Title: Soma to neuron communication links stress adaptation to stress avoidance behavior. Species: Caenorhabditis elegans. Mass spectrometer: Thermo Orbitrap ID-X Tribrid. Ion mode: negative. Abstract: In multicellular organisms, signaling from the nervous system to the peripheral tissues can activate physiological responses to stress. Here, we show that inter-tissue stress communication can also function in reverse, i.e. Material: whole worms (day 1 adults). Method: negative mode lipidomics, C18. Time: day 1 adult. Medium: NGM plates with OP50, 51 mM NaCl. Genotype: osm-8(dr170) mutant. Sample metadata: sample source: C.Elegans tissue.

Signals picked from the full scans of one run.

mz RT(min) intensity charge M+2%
968.767 19.68 1.0e5 1 -
469.229 19.68 5.6e4 - -
339.181 19.68 5.2e4 - -
856.679 19.70 2.1e5 1 -
575.307 19.70 4.5e4 - -
798.718 19.73 1.3e5 - -
493.499 19.73 9.9e4 1 -
376.169 19.73 3.7e4 - -
992.803 19.76 1.7e5 1 -
1044.798 19.76 6.6e4 1 -
385.150 19.76 5.0e4 - -
487.291 19.76 4.9e4 - -
529.265 19.76 4.7e4 - -
447.270 19.76 4.1e4 - -
545.260 19.76 4.1e4 - -
315.218 19.76 4.0e4 - -
278.184 19.76 4.0e4 - -
754.692 19.78 1.9e5 1 -
766.692 19.78 1.3e5 1 -
1020.798 19.78 1.2e5 1 -
1090.802 19.78 6.0e4 - -
397.332 19.78 4.0e4 - -
289.093 19.78 3.9e4 - -
768.708 19.81 2.0e5 1 -
257.240 19.81 7.3e4 - -
473.201 19.81 4.9e4 - -
749.494 19.81 3.8e4 - -
385.296 19.81 3.7e4 - -
994.819 19.86 2.3e5 - -
980.804 19.86 1.8e5 1 -
870.694 19.86 8.2e4 - -
792.690 19.91 6.9e4 - -
421.244 19.91 3.7e4 - -
762.501 19.91 3.7e4 - -
738.697 19.93 2.6e5 - -
297.047 19.93 1.4e5 - -
389.291 19.93 9.9e4 - -
798.718 19.93 9.8e4 - -
283.255 19.93 5.1e4 - -
1016.802 19.96 9.5e4 1 -
970.782 19.96 5.1e4 - -
1036.829 19.96 5.0e4 - -
457.208 19.96 4.9e4 - -
399.165 19.96 3.7e4 - -
978.787 19.98 7.8e4 - -
491.286 19.98 4.2e4 - -
1008.835 20.01 2.1e5 1 -
1034.814 20.01 7.6e4 - -
385.296 20.01 3.8e4 - -
375.238 20.01 3.7e4 - -
982.818 20.03 2.4e5 1 -
739.701 20.03 1.3e5 - -
768.708 20.03 1.0e5 - -
297.047 20.06 1.4e5 - -
341.269 20.06 5.2e4 - -
657.531 20.09 1.2e5 - -
623.573 20.09 5.3e4 - -
295.228 20.09 5.2e4 - -
595.542 20.09 4.1e4 - -
529.462 20.09 4.1e4 - -
323.186 20.09 3.9e4 - -
464.331 20.09 3.8e4 - -
466.310 20.11 1.1e5 - -
521.530 20.11 1.1e5 1 -
966.788 20.11 6.5e4 1 -
507.514 20.14 2.4e5 1 -
425.327 20.14 4.4e4 - -
265.148 20.14 4.0e4 - -
452.177 20.14 3.9e4 - -
393.213 20.14 3.7e4 - -
782.723 20.16 5.1e4 - -
325.184 20.16 4.2e4 - -
968.803 20.19 1.4e5 1 -
283.254 20.21 5.2e4 - -
311.169 20.21 4.2e4 - -
633.655 20.21 4.0e4 - -
752.713 20.24 1.5e5 1 -
1018.819 20.24 1.2e5 1 -
468.281 20.24 7.0e4 - -
702.597 20.24 5.7e4 - -
429.304 20.24 4.7e4 - -
392.156 20.24 3.7e4 - -
611.544 20.26 2.3e5 - -
391.288 20.26 8.6e4 - -
283.256 20.29 7.7e4 - -
1006.819 20.31 1.6e5 1 -
369.283 20.31 1.4e5 1 -
1036.830 20.31 1.3e5 1 -
701.593 20.31 8.2e4 - -
777.591 20.31 4.7e4 - -
270.215 20.31 4.0e4 - -
283.273 20.34 6.0e4 - -
535.545 20.34 4.9e4 - -
405.286 20.34 4.0e4 - -
299.201 20.36 7.9e4 - -
391.315 20.36 6.6e4 - -
1020.834 20.36 6.6e4 1 -
300.153 20.36 3.7e4 - -
955.780 20.39 8.2e4 - -
473.218 20.39 4.5e4 - -
